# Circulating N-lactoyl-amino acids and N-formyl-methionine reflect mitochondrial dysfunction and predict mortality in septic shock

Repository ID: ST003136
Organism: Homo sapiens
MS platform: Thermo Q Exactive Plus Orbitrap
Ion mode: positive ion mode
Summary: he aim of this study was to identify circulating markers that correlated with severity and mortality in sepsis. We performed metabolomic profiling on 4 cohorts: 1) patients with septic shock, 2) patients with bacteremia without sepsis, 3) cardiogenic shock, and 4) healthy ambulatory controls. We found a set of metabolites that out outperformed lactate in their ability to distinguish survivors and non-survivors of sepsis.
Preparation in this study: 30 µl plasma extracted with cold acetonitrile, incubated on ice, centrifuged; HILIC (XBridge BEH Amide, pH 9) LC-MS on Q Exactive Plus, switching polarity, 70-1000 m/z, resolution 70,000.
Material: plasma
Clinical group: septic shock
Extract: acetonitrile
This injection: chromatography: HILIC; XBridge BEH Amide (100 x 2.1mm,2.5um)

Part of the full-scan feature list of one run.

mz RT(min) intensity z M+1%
245.049 4.62 1.6e5 - -
277.045 4.62 1.2e5 - -
437.141 4.62 1.2e5 - -
209.012 4.62 1.1e5 - -
239.039 4.62 9.1e4 - -
732.186 4.64 8.9e5 2 70
203.175 4.64 6.0e5 - -
513.122 4.64 4.8e5 - -
972.248 4.64 4.7e5 2 127
463.122 4.64 4.0e5 - -
156.011 4.64 3.4e5 - -
260.149 4.64 2.1e5 - -
563.351 4.64 2.0e5 - -
198.525 4.64 1.7e5 - -
463.806 4.64 1.3e5 - -
282.179 4.64 1.3e5 - -
294.214 4.66 8.9e5 - -
212.092 4.66 8.5e5 1 13
481.161 4.66 7.8e5 - -
156.042 4.66 6.7e5 - -
984.241 4.66 6.4e5 1 40
328.139 4.66 2.7e5 - -
182.058 4.66 2.3e5 - -
338.237 4.66 2.2e5 - -
941.694 4.66 1.4e5 - -
984.741 4.66 1.4e5 2 181
228.232 4.66 7.2e4 - -
743.176 4.68 1.0e6 2 74
920.131 4.68 1.3e5 1 40
751.163 4.68 1.3e5 - -
118.789 4.68 9.4e4 - -
117.389 4.68 8.1e4 - -
190.107 4.70 3.7e5 - -
561.073 4.70 1.3e5 - -
129.102 4.70 1.3e5 - -
144.112 4.70 1.1e5 - -
845.687 4.72 2.8e5 2 76
440.006 4.72 2.8e5 - -
104.103 4.72 2.5e5 - -
511.102 4.72 1.5e5 2 46
104.102 4.72 1.3e5 - -
541.183 4.72 1.1e5 - -
392.045 4.72 8.1e4 - -
73.076 4.72 7.2e4 - -
503.615 4.74 5.6e5 1 27
455.091 4.74 4.3e5 - -
178.086 4.74 3.2e5 - -
391.012 4.74 6.1e4 - -
175.108 4.76 9.4e5 1 9
708.135 4.76 8.4e5 1 38
605.624 4.76 7.0e5 2 53
179.005 4.76 4.6e5 - -
258.108 4.76 3.4e5 - -
126.066 4.76 3.0e5 - -
118.123 4.76 2.9e5 - -
708.636 4.76 2.7e5 2 119
686.153 4.76 2.3e5 1 28
201.160 4.76 1.8e5 - -
913.156 4.76 1.8e5 1 38
716.122 4.76 1.3e5 - -
810.645 4.76 1.1e5 1 55
613.611 4.76 7.1e4 - -
197.001 4.76 5.1e4 - -
119.049 4.78 9.0e5 1 7
147.044 4.78 7.7e5 1 7
91.054 4.78 5.7e5 1 8
95.049 4.78 3.5e5 - -
148.114 4.78 2.2e5 - -
118.065 4.78 2.1e5 - -
348.068 4.78 1.4e5 - -
121.065 4.78 1.3e5 - -
183.078 4.78 1.2e5 - -
172.083 4.78 1.2e5 - -
286.128 4.78 1.1e5 - -
609.057 4.78 9.0e4 - -
438.234 4.78 7.7e4 - -
152.070 4.78 7.2e4 - -
150.055 4.78 6.9e4 - -
103.054 4.78 5.7e4 - -
115.087 4.78 5.5e4 - -
350.121 4.78 5.4e4 - -
228.010 4.80 3.9e5 - -
307.026 4.80 3.8e5 - -
427.024 4.80 3.2e5 - -
469.286 4.80 2.8e5 2 51
257.053 4.80 2.5e5 - -
204.063 4.80 1.9e5 - -
433.031 4.80 1.9e5 - -
90.091 4.80 1.8e5 - -
226.045 4.80 1.7e5 - -
168.063 4.80 1.6e5 - -
623.045 4.80 1.3e5 - -
306.030 4.80 1.2e5 - -
243.984 4.80 1.1e5 - -
799.109 4.80 1.0e5 - -
101.071 4.80 1.0e5 - -
260.160 4.80 9.8e4 - -
107.049 4.80 9.4e4 - -
318.191 4.80 8.5e4 - -
495.075 4.80 8.2e4 - -
